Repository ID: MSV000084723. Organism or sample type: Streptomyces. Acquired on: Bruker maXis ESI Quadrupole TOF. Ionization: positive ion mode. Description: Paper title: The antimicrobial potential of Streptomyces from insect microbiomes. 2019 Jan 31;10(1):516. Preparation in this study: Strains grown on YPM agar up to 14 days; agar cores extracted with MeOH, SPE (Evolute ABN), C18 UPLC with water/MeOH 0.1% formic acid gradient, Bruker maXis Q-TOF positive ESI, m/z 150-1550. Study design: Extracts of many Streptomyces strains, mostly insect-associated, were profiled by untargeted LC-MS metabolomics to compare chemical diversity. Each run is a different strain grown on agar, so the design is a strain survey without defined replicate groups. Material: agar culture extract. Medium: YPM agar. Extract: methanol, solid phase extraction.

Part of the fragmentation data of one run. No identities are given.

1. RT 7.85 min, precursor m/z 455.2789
MINOR: 156.115 240.169 241.177 309.220 310.213 333.734 394.269 395.272 416.755 437.269 437.770 446.274 446.775 452.257 453.260 | MAJOR: 455.279

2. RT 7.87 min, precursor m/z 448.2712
MINOR: 173.133 296.197 309.219 310.211 380.254 401.747 409.218 410.261 428.243 429.252 438.759 439.266 445.252 | MAJOR: 394.269 410.756 411.259 437.249 438.258 446.257 448.271

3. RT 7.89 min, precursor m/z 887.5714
MINOR: 226.156 311.215 798.524 799.526 | MAJOR: 887.572

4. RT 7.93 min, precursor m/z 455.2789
MINOR: 240.170 310.213 311.215 394.267 395.271 446.272 451.249 453.328 | MAJOR: 455.279

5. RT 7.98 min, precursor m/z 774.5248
MINOR: 241.177 310.213 394.271 677.304 756.515 | MAJOR: 772.509 774.523

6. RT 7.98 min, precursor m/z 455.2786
MINOR: 326.206 410.757 416.756 451.249 453.252 | MAJOR: 455.278

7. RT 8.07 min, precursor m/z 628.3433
MINOR: 150.094 164.109 195.114 297.135 348.166 371.207 388.232 396.201 413.227 414.217 415.216 433.240 445.252 597.319 | MAJOR: 237.135 405.260 431.239 432.242 596.315

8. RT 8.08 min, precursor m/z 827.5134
MINOR: 279.171 296.196 380.252 809.502 810.501 824.502 825.505 | MAJOR: 827.513

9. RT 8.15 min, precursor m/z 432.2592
MINOR: 156.115 226.155 228.166 297.201 341.244 351.743 360.748 361.249 381.256 405.243 405.744 415.251 415.752 422.245 422.748 424.257 424.758 | MAJOR: 227.163 296.197 380.253 414.248 414.750 423.253 423.755 432.258

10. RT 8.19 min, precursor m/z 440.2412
MINOR: 227.164 297.200 394.268 408.250 | MAJOR: 159.119 171.118 173.134 189.128 226.156 283.241 296.197 316.154 380.253 381.256 390.240 390.725 422.229 422.731 428.245 428.747 429.251 430.259 431.236 431.738 437.251 437.753 438.254 440.242

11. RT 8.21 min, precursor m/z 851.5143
MINOR: 156.116 240.171 310.212 394.270 833.499 834.503 837.537 | MAJOR: 851.513

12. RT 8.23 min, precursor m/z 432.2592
MINOR: 156.115 226.155 228.165 297.201 341.244 351.743 360.749 361.251 381.257 396.239 405.243 405.745 406.246 415.251 415.753 422.246 422.747 424.257 424.757 | MAJOR: 227.163 296.197 380.254 414.248 414.750 423.254 423.755 432.259

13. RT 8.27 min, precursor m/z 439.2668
MINOR: 148.003 156.115 171.119 240.171 311.217 341.245 358.751 366.748 367.756 412.753 420.249 420.749 422.260 428.246 431.765 | MAJOR: 241.179 310.212 394.269 395.272 412.251 421.256 421.757 429.254 429.755 430.261 430.763 431.264 439.266

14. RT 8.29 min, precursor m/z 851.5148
MINOR: 156.115 222.161 268.191 376.258 396.274 479.328 710.509 754.499 756.512 801.515 817.508 818.512 820.528 821.531 836.522 839.542 | MAJOR: 240.171 241.178 310.212 311.216 394.269 395.273 478.325 819.524 835.520 837.536 838.537 851.515

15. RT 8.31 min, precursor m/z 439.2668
MINOR: 148.002 156.115 240.171 311.216 341.244 358.751 366.748 367.756 395.273 396.276 412.752 413.255 420.248 420.750 422.259 428.246 431.264 | MAJOR: 241.179 310.212 394.269 412.251 421.256 421.758 429.254 429.755 430.261 430.763 439.267

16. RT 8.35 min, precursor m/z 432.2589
MINOR: 156.117 240.173 297.200 310.211 341.245 351.744 360.749 382.199 382.259 394.270 405.744 422.245 424.756 428.246 | MAJOR: 227.162 296.197 380.253 381.257 405.243 414.248 414.750 415.252 423.253 423.755 424.258 429.260 430.263 432.259

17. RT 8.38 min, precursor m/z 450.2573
MINOR: 226.153 227.162 240.171 241.178 296.195 311.216 380.253 388.729 394.269 395.269 397.734 398.239 414.155 420.240 429.246 429.741 437.235 438.745 441.250 443.259 446.240 447.750 448.744 | MAJOR: 310.213 438.244 447.250 448.244 450.257

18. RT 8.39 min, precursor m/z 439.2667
MINOR: 156.116 240.171 311.216 341.244 366.749 367.248 367.755 411.243 412.752 420.248 420.749 422.258 428.244 431.765 437.250 | MAJOR: 241.178 310.212 394.269 395.272 412.251 421.256 421.757 429.253 429.755 430.261 430.763 431.264 439.266

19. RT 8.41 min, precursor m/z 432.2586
MINOR: 148.002 240.173 297.203 310.214 351.745 360.748 394.269 394.745 406.245 415.252 422.246 422.743 424.760 428.245 430.263 | MAJOR: 227.164 296.197 380.253 381.257 405.244 405.744 414.249 414.750 423.253 423.756 424.256 429.260 432.258

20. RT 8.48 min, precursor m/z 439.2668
MINOR: 156.115 240.171 296.196 311.218 366.748 367.754 380.184 382.197 401.750 412.752 420.753 422.259 428.249 431.765 437.250 | MAJOR: 241.179 310.212 394.270 395.273 412.251 421.256 421.759 429.253 429.755 430.261 430.764 431.264 439.267

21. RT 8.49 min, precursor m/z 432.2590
MINOR: 156.115 173.133 226.155 297.198 310.212 341.243 351.742 360.748 394.266 405.745 406.249 415.249 422.244 422.749 | MAJOR: 227.163 296.197 380.254 381.256 405.244 414.249 414.750 423.252 423.755 424.257 429.260 430.264 432.259

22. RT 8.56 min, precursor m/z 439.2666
MINOR: 156.114 240.168 311.217 341.245 367.249 379.176 382.199 402.252 402.756 412.250 412.750 420.248 422.260 428.247 437.250 | MAJOR: 241.177 310.212 394.269 395.272 401.750 421.257 421.758 429.254 429.754 430.261 430.762 431.265 439.266

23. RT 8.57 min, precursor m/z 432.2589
MINOR: 148.002 226.155 297.200 308.233 341.246 351.744 352.245 360.748 361.248 378.276 394.266 405.743 415.253 424.256 424.760 428.246 430.261 | MAJOR: 227.163 296.196 380.253 381.255 405.242 414.248 414.749 423.253 423.754 429.261 432.259

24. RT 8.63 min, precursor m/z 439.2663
MINOR: 156.115 226.157 240.171 296.196 311.214 367.755 395.273 401.749 411.744 412.751 420.249 428.248 428.743 431.760 432.240 | MAJOR: 241.178 310.213 394.269 412.250 421.256 421.756 422.259 429.254 429.755 430.261 430.762 431.263 439.266

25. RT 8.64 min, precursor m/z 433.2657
MINOR: 226.155 227.163 297.203 310.213 341.245 373.757 381.255 386.745 387.246 396.751 405.244 405.746 415.254 420.251 422.247 429.255 431.273 | MAJOR: 296.196 380.253 395.750 396.251 414.248 414.749 423.253 423.755 424.261 424.763 433.266

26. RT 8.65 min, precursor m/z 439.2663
MINOR: 156.116 227.163 240.171 296.197 311.216 366.751 368.254 411.742 422.759 428.248 437.248 437.754 | MAJOR: 241.179 310.213 394.269 395.273 412.251 412.753 420.247 421.257 421.758 422.259 429.253 429.754 430.261 430.763 431.266 439.266

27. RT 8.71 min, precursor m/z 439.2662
MINOR: 242.180 296.196 311.217 358.753 359.252 367.249 367.757 380.254 411.244 422.259 422.759 428.245 428.747 | MAJOR: 240.170 241.178 310.211 366.749 394.270 395.273 412.252 421.256 421.759 429.253 429.756 430.261 430.761 431.265 439.266

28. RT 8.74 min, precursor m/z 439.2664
MINOR: 156.115 240.170 241.179 296.194 311.217 358.750 366.751 401.742 403.258 412.249 412.751 420.248 420.752 431.235 431.769 | MAJOR: 310.212 394.269 395.274 402.757 421.256 421.759 422.257 429.252 429.755 430.260 430.764 431.267 439.265

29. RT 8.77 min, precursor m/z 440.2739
MINOR: 241.178 359.258 367.757 380.249 380.764 393.755 395.272 403.260 403.760 412.251 412.754 422.261 428.246 429.755 431.772 432.271 438.260 438.762 | MAJOR: 310.212 394.268 402.758 421.255 421.757 429.251 430.262 430.763 431.268 440.274

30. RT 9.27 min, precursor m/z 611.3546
MINOR: 261.110 300.163 301.168 318.175 339.152 | MAJOR: 299.161 317.171

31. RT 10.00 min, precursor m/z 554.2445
MINOR: 518.219 | MAJOR: 536.232 554.244

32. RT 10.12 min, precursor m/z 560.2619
MAJOR: 560.261

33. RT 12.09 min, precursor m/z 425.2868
MAJOR: 425.286

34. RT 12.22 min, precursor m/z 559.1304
MINOR: 174.955 200.950 207.033 208.035 209.031 216.943 223.065 224.064 225.062 226.061 266.999 267.999 268.996 269.998 281.053 282.052 283.049 285.009 355.070 356.069 357.067 358.067 359.067 554.868 | MAJOR: 559.130

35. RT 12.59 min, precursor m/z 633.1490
MINOR: 147.068 149.047 207.033 208.034 209.032 223.064 224.065 225.061 267.000 267.999 268.997 269.998 281.051 282.052 283.049 285.009 299.063 341.017 342.018 343.016 355.069 356.071 357.067 358.067 359.027 359.063 431.086 | MAJOR: 633.149

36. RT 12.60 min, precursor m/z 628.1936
MINOR: 147.068 149.047 208.034 216.941 224.065 225.043 225.061 267.999 268.997 282.053 283.049 285.010 297.082 299.060 342.016 343.016 359.029 371.100 372.100 429.087 | MAJOR: 207.033 223.064 266.999 281.051 341.018 355.070 356.070 357.068

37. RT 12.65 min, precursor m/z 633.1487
MINOR: 158.966 200.953 207.034 223.065 267.998 268.997 281.051 282.052 283.047 299.059 341.016 342.015 343.014 356.069 357.067 358.067 359.071 | MAJOR: 266.999 355.069 633.149

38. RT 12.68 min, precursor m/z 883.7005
MINOR: 200.954 772.670 | MAJOR: 881.706 883.700

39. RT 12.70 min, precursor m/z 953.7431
MINOR: 158.970 226.954 297.299 311.314 529.433 | MAJOR: 953.745

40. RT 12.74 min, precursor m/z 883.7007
MINOR: 200.954 226.952 336.927 | MAJOR: 881.703 883.701

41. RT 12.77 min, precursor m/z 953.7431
MINOR: 200.953 226.950 297.294 298.297 | MAJOR: 953.744

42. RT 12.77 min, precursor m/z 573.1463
MINOR: 147.068 174.956 190.943 200.952 207.033 207.068 208.034 223.065 225.061 238.081 239.077 240.079 267.000 268.000 268.998 282.052 283.049 284.048 299.060 326.963 328.963 355.069 356.068 357.069 358.070 | MAJOR: 237.079 281.050 573.146

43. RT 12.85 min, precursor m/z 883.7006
MINOR: 200.954 411.185 437.181 | MAJOR: 881.706 883.702

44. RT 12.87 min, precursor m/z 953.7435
MINOR: 200.955 277.152 297.300 301.209 411.187 530.429 669.449 699.614 | MAJOR: 953.743

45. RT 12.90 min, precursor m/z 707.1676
MINOR: 147.067 149.047 207.033 223.064 224.066 225.062 266.999 267.999 268.996 281.051 282.052 283.048 285.009 297.082 299.062 341.017 342.018 343.016 344.015 356.070 357.068 358.067 360.028 361.025 429.087 430.088 | MAJOR: 355.069 707.168

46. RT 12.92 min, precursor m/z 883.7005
MINOR: 158.966 200.954 226.954 | MAJOR: 881.704 883.701

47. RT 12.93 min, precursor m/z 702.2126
MINOR: 147.067 149.045 221.085 224.066 226.952 268.000 268.998 282.051 283.048 285.012 297.084 299.062 343.016 359.027 367.297 371.102 429.088 430.089 431.086 | MAJOR: 207.033 223.064 266.999 281.051 341.018 342.018 355.069 356.070 357.067

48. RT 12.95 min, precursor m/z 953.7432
MINOR: 158.967 179.001 193.055 200.953 297.298 311.316 530.432 949.814 | MAJOR: 953.744

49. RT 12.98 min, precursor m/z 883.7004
MINOR: 200.954 226.953 445.334 | MAJOR: 881.705 883.699

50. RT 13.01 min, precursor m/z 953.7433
MINOR: 179.001 200.954 226.952 297.295 311.313 312.319 329.321 445.331 449.294 529.423 530.428 950.816 | MAJOR: 953.744

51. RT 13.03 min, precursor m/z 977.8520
MINOR: 158.966 200.952 226.952 572.865 937.856 938.862 939.853 | MAJOR: 977.851
